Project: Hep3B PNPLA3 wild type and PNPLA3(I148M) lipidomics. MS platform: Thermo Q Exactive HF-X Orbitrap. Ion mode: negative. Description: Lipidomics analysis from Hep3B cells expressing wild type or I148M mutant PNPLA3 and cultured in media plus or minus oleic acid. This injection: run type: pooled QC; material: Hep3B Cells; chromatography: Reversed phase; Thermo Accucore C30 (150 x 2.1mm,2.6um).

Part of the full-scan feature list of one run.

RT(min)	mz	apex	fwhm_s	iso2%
16.42	694.5717	5.5e4	4	-
16.42	538.5287	5.3e4	54	-
16.42	1044.7588	4.9e4	4	-
16.44	737.5789	9.3e4	26	-
16.44	682.5950	4.1e4	9	-
16.45	760.6083	3.1e5	5	-
16.45	248.8857	4.0e4	11	-
16.47	910.6594	2.3e5	7	-
16.47	632.5989	1.4e5	5	-
16.47	753.5324	4.1e4	5	-
16.48	874.7006	2.4e5	5	14
16.48	668.5768	1.3e5	5	-
16.48	695.5960	1.2e5	5	-
16.48	796.6684	7.1e4	6	-
16.48	248.9450	5.3e4	14	-
16.48	685.5437	5.0e4	6	-
16.48	556.5013	4.6e4	11	-
16.48	498.1532	4.0e4	45	-
16.50	898.6995	1.2e5	5	-
16.50	670.5747	5.5e4	6	-
16.50	300.9750	5.1e4	33	-
16.51	1291.8624	4.9e4	6	-
16.51	711.5604	4.4e4	12	-
16.53	834.6782	1.9e5	17	-
16.54	730.5763	1.6e5	8	-
16.54	708.6149	5.6e4	5	-
16.54	1165.7661	4.5e4	15	-
16.56	719.5863	8.1e4	54	-
16.56	776.6020	6.7e4	5	-
16.57	824.6180	2.4e5	8	-
16.57	1612.3710	4.6e4	4	-
16.59	786.6015	1.5e5	11	-
16.60	1191.7812	4.7e4	17	-
16.62	624.5933	2.1e5	5	-
16.62	728.6417	1.6e5	5	-
16.62	848.6163	1.6e5	7	-
16.62	734.5930	1.2e5	5	-
16.62	1398.8900	4.8e4	5	-
16.62	248.8889	3.9e4	29	-
16.64	666.6030	1.7e5	5	-
16.64	300.0964	1.6e5	52	-
16.64	796.6295	1.2e5	7	-
16.64	697.9634	9.1e4	4	-
16.64	687.3379	8.6e4	4	-
16.64	295.2277	4.4e4	44	-
16.65	1340.2415	1.7e5	4	-
16.65	214.4129	1.5e5	8	-
16.65	1330.2119	1.2e5	4	-
16.65	203.0597	9.9e4	19	-
16.65	939.6791	7.7e4	20	-
16.65	275.0763	5.3e4	43	-
16.65	302.8281	4.0e4	10	-
16.66	241.9960	1.6e5	48	-
16.66	778.6572	1.5e5	5	-
16.66	722.5907	1.3e5	4	-
16.66	446.9057	1.1e5	52	-
16.66	654.6049	1.0e5	6	-
16.66	692.9696	1.0e5	6	-
16.66	202.9391	9.6e4	11	-
16.66	1086.7289	6.5e4	9	-
16.66	1332.2120	6.5e4	4	-
16.66	760.2221	5.9e4	5	-
16.68	325.1842	2.0e5	469	-
16.68	858.6254	1.0e5	24	-
16.68	972.7350	8.0e4	4	-
16.71	836.6172	3.3e5	6	14
16.71	1001.8429	6.7e4	6	60
16.71	705.5764	5.5e4	46	-
16.71	874.5947	4.4e4	4	-
16.72	826.6772	1.7e5	5	-
16.72	940.6717	1.3e5	6	-
16.72	848.6858	1.2e5	17	-
16.74	1059.8904	1.2e5	5	25
16.74	991.9028	1.1e5	7	27
16.74	862.6566	6.9e4	4	-
16.74	732.5915	5.3e4	7	-
16.74	720.5891	4.8e4	5	-
16.74	1125.8489	4.2e4	5	-
16.75	914.6666	1.9e5	19	-
16.75	758.6074	1.3e5	9	-
16.75	982.6547	7.7e4	16	-
16.75	723.5929	5.7e4	4	-
16.75	721.5860	4.2e4	37	-
16.77	785.6532	1.3e5	18	-
16.77	1182.8096	8.5e4	5	33
16.79	950.6911	1.3e5	6	-
16.79	900.6510	5.9e4	5	-
16.80	913.6633	3.5e5	19	-
16.80	981.6507	1.2e5	17	-
16.80	640.5806	7.0e4	6	-
16.80	1049.6379	6.5e4	16	-
16.80	975.6334	4.9e4	14	-
16.80	750.5289	4.2e4	9	-
16.81	678.6041	7.2e4	6	-
16.81	314.1122	6.4e4	28	-
16.83	780.5822	2.8e5	6	-
16.83	752.6418	6.4e4	6	-
16.84	708.6083	5.5e4	6	-
16.86	741.6527	9.7e4	8	-
16.86	809.6393	8.9e4	8	-
